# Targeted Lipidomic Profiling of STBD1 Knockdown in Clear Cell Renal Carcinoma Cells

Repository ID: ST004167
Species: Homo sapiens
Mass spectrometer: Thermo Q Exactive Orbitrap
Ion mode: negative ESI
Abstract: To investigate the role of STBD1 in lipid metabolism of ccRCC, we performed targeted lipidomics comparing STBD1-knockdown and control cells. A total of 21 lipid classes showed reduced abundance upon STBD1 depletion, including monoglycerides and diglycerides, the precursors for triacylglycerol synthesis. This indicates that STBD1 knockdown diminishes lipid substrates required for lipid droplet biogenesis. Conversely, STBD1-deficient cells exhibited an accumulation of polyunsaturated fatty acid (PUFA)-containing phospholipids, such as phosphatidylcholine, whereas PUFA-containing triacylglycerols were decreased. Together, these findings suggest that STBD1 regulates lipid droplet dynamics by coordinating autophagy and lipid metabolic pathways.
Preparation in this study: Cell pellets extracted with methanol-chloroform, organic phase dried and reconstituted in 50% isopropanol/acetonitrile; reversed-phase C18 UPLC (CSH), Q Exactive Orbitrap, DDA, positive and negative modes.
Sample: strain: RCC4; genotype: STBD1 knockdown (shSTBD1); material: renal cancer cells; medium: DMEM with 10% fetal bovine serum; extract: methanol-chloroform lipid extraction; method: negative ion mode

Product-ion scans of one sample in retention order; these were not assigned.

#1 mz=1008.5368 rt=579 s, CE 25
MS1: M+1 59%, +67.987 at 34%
up to 5%: [556.200, 830.477, 422.168, 517.098, 902.639]
5 to 20%: [575.319, 575.399, 180.972, 248.959]
over 50%: [112.984]

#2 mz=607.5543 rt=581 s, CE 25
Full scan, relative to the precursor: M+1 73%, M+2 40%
20 to 50%: [575.431, 416.794, 438.158, 432.311]
over 50%: [575.355]

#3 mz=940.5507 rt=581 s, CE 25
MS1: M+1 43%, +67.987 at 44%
up to 5%: [520.065, 438.092, 672.230, 298.097, 299.165]
5 to 20%: [180.973]
over 50%: [112.984]

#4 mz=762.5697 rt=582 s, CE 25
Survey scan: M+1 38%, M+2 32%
5 to 20%: [283.241, 637.713, 227.201, 89.022, 450.294]
20 to 50%: [327.233, 702.541, 726.596]
over 50%: [329.249, 253.217]

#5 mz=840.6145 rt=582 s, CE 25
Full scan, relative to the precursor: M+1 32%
up to 5%: [255.234, 608.061, 98.015, 354.954, 168.905, 94.868]
5 to 20%: [281.247]
20 to 50%: [780.592]
over 50%: [112.984, 305.248]

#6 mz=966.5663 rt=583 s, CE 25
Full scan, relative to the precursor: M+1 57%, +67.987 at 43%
up to 5%: [499.197, 509.847, 767.874, 176.964]
5 to 20%: [180.972]
over 50%: [112.984]

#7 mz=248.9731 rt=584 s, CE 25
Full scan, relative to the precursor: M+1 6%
up to 5%: [112.984]
over 50%: [248.973]

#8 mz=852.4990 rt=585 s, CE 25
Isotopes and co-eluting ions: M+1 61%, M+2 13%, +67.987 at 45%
up to 5%: [281.280, 664.724, 262.099]
5 to 20%: [784.508, 112.984, 253.217, 452.278]
over 50%: [281.249, 716.524, 255.233]

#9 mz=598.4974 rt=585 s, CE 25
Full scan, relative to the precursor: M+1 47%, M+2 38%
over 50%: [312.765, 267.203, 115.136]

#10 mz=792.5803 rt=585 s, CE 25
up to 5%: [714.838]
5 to 20%: [436.283, 303.233, 241.217, 279.234]
20 to 50%: [255.233, 724.528, 732.556]
over 50%: [305.249, 269.249]

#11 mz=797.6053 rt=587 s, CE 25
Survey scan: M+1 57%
up to 5%: [259.958, 85.993, 128.890]
5 to 20%: [282.253, 466.299, 727.836, 506.153]
20 to 50%: [241.217, 737.584]
over 50%: [288.293]

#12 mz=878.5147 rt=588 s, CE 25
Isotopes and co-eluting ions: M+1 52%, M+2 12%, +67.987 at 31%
up to 5%: [581.392, 241.013, 862.756, 785.765, 645.328]
5 to 20%: [810.522, 112.984, 478.291]
20 to 50%: [742.539]
over 50%: [281.249]

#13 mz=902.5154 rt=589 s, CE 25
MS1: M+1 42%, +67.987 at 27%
up to 5%: [402.489, 895.989, 99.135, 608.513]
5 to 20%: [112.984, 303.201, 480.311]
20 to 50%: [283.264]
over 50%: [303.233, 766.539]

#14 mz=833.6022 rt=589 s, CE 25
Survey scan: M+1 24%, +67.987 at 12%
20 to 50%: [575.351, 280.234, 575.271, 284.261, 107.889]
over 50%: [282.253, 773.574, 281.246, 279.232, 283.257]

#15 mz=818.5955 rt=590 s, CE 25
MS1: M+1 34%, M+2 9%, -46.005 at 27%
up to 5%: [329.250]
5 to 20%: [301.218, 750.551, 305.247, 357.280, 255.233, 257.227]
20 to 50%: [758.571]
over 50%: [281.249, 269.249]

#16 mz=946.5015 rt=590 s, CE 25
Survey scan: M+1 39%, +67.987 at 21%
5 to 20%: [810.527, 555.153, 470.966, 112.991, 129.889]
20 to 50%: [112.984]
over 50%: [281.249, 742.537]

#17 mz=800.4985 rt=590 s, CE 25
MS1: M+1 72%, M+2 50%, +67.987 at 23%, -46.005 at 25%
up to 5%: [460.384, 512.850]
20 to 50%: [800.498, 742.545]
over 50%: [281.249]

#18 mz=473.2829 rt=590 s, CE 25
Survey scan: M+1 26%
up to 5%: [314.719, 217.906]
5 to 20%: [229.937]
over 50%: [473.283]

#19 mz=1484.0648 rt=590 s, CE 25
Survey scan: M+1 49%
20 to 50%: [575.271, 716.529, 283.262, 1171.117, 564.790, 191.823, 367.190]
over 50%: [281.248, 303.232, 575.352]

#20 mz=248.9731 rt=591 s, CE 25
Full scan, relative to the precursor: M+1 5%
up to 5%: [248.920, 249.027, 249.016]
over 50%: [248.973]

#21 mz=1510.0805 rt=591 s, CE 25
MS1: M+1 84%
up to 5%: [995.745]
5 to 20%: [282.252, 478.294, 744.542]
20 to 50%: [742.538, 283.265, 766.535, 97.478]
over 50%: [281.249, 303.233]

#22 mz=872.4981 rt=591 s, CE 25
up to 5%: [710.304, 809.480, 96.946]
5 to 20%: [562.246, 411.206, 298.001, 430.176]
20 to 50%: [872.497, 281.249]
over 50%: [112.984]

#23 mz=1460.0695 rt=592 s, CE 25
5 to 20%: [716.526, 255.233, 1321.694, 471.049, 381.704, 199.847]
20 to 50%: [742.537]
over 50%: [281.249]

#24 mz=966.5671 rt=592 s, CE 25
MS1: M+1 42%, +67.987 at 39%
5 to 20%: [575.357, 343.012, 237.990, 307.853, 516.722, 177.917]
over 50%: [112.984]

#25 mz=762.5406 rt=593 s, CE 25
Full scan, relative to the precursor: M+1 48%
5 to 20%: [253.217, 230.141, 285.257, 450.304, 484.786]
20 to 50%: [702.543, 762.542, 303.233]
over 50%: [329.249, 255.233]

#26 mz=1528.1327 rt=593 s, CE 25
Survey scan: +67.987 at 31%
5 to 20%: [282.252, 1141.837, 193.342, 747.974, 537.489, 734.292]
20 to 50%: [97.479, 743.539, 742.538]
over 50%: [281.248]

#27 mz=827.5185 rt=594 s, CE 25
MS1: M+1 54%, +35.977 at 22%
5 to 20%: [742.538, 282.252, 743.539, 670.282, 278.695, 91.948]
20 to 50%: [827.513]
over 50%: [281.248]

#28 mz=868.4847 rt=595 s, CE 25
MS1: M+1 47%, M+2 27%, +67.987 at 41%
5 to 20%: [551.207, 609.776, 394.138, 487.703, 332.954, 470.828]
20 to 50%: [800.490, 102.955, 742.539]
over 50%: [281.249]

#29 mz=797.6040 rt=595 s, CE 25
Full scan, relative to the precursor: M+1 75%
5 to 20%: [281.249, 564.070, 144.072, 320.289, 118.843, 227.289, 83.899]
20 to 50%: [737.585, 241.217]
over 50%: [288.293]

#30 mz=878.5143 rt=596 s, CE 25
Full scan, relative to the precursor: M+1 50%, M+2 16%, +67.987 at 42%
up to 5%: [478.296, 546.281, 460.282, 196.039, 140.011, 695.440]
5 to 20%: [810.531, 112.984]
20 to 50%: [742.539]
over 50%: [281.249]

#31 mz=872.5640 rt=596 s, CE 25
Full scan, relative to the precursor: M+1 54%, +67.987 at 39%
up to 5%: [802.285, 130.939, 383.230, 278.347, 141.919]
5 to 20%: [562.247, 281.249]
over 50%: [112.984]

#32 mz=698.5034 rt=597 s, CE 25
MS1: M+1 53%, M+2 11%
5 to 20%: [279.233, 278.286, 75.945, 203.958, 262.833]
20 to 50%: [100.932]
over 50%: [115.919, 158.975]

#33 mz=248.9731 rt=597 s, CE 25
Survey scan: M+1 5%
up to 5%: [112.984]
over 50%: [248.973]

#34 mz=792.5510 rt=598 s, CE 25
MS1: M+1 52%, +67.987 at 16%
5 to 20%: [241.217, 303.232, 305.247, 480.307]
20 to 50%: [255.232, 269.249, 732.555, 792.555]
over 50%: [329.249, 283.264]

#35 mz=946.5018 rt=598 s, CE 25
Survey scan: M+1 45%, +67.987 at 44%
up to 5%: [91.989, 183.019]
5 to 20%: [810.519, 478.296, 281.219]
20 to 50%: [112.984]
over 50%: [281.249, 742.542]

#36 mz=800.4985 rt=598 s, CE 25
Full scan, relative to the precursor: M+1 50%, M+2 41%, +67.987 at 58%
up to 5%: [103.980, 235.134]
5 to 20%: [742.542, 281.220, 279.233, 478.291, 342.779, 276.198]
20 to 50%: [800.491]
over 50%: [281.249]

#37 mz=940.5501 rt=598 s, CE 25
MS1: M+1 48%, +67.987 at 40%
5 to 20%: [562.245, 174.955, 281.248, 163.144, 75.927]
20 to 50%: [872.489]
over 50%: [112.984]

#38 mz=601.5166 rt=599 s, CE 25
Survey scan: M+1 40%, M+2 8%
20 to 50%: [419.773, 309.616, 173.803, 169.224, 76.217, 87.731]
over 50%: [97.480]

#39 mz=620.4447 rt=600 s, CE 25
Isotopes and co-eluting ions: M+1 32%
5 to 20%: [78.917, 155.938, 158.952, 82.024, 108.047, 122.121]
over 50%: [80.915]

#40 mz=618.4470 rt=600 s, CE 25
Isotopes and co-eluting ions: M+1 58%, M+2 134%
5 to 20%: [575.323, 575.402, 200.797, 350.292, 146.917]
over 50%: [78.917]

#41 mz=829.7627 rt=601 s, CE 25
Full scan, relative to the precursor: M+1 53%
20 to 50%: [281.250, 490.328, 592.016, 312.796, 101.943]
over 50%: [689.708, 701.706, 632.647, 677.701]

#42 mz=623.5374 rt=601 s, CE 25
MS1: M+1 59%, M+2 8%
over 50%: [84.008, 242.062, 239.303, 118.843, 380.141, 365.705, 198.118]

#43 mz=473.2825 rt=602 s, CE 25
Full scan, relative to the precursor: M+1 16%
up to 5%: [380.143, 336.872, 276.805, 399.043, 250.021]
over 50%: [473.283]

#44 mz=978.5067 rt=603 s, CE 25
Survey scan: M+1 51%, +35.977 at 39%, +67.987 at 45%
5 to 20%: [717.795, 263.920, 893.170, 620.949, 703.651]
20 to 50%: [112.984, 283.242, 464.314]
over 50%: [327.233, 774.541]

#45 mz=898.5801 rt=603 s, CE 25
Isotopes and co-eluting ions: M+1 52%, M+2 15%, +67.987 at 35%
up to 5%: [246.112, 733.501, 231.734, 277.740, 729.424, 122.993, 383.949, 155.087, 383.729]
over 50%: [112.984]

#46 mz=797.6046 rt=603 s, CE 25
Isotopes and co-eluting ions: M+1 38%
5 to 20%: [466.293, 269.030, 786.508, 545.713, 716.340, 306.252, 245.247]
20 to 50%: [241.216, 737.582]
over 50%: [288.293]

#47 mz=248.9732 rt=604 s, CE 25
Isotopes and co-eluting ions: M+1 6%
up to 5%: [112.984]
over 50%: [248.973]

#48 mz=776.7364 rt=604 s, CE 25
5 to 20%: [285.250]
20 to 50%: [329.239, 284.247, 331.264, 465.319, 283.243, 677.699, 466.324]
over 50%: [328.236, 327.233]

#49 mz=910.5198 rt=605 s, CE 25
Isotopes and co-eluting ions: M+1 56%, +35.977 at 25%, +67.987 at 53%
up to 5%: [315.744]
5 to 20%: [112.984, 446.304, 842.535, 86.062, 431.115]
20 to 50%: [283.244, 464.313]
over 50%: [774.544, 327.233]

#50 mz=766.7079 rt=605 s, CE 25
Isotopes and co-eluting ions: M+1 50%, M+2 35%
up to 5%: [466.328, 286.926]
5 to 20%: [256.236, 706.562, 255.232, 480.308, 259.243, 257.241]
20 to 50%: [283.264]
over 50%: [303.233]

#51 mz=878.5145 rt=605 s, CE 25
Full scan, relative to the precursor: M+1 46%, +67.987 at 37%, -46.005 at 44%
5 to 20%: [104.952, 112.984, 523.914, 550.747, 290.290]
20 to 50%: [283.264, 810.522]
over 50%: [279.232, 742.537, 281.249]

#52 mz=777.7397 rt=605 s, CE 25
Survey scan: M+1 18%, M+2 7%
20 to 50%: [690.709, 717.585, 466.320]
over 50%: [328.236, 575.300, 329.240, 331.263, 332.269, 284.247, 678.709]

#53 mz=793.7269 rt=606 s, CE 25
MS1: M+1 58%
20 to 50%: [733.560, 256.237, 725.526, 284.266, 525.242, 589.786]
over 50%: [305.248, 306.253, 255.232, 329.248]

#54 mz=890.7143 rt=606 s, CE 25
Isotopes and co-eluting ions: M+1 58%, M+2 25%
5 to 20%: [694.187, 594.221, 368.941, 664.738]
20 to 50%: [102.955, 100.932]
over 50%: [115.919, 158.975]

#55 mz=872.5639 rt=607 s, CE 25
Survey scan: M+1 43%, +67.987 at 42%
5 to 20%: [575.096, 96.958, 663.768, 281.249, 522.286, 385.984, 419.703, 727.229]
over 50%: [112.984]

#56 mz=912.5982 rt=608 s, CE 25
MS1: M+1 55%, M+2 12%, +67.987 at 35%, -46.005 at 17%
5 to 20%: [357.281, 776.553, 861.605, 884.778, 328.236, 555.507, 830.844, 794.419, 541.288]
over 50%: [112.984]

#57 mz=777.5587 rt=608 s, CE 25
5 to 20%: [331.265, 436.281, 328.237, 690.705, 437.288, 125.146]
20 to 50%: [332.269]
over 50%: [358.284, 357.280, 777.563]

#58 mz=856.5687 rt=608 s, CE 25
up to 5%: [575.294, 168.042]
5 to 20%: [281.248, 279.233, 307.264, 508.342]
20 to 50%: [796.585, 283.265, 112.984]
over 50%: [305.249]

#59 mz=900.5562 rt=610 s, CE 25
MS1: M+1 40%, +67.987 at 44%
up to 5%: [102.955, 231.184, 433.652, 614.394]
5 to 20%: [575.330, 575.244]
over 50%: [112.984]

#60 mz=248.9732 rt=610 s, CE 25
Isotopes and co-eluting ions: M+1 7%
up to 5%: [112.984]
over 50%: [248.973]
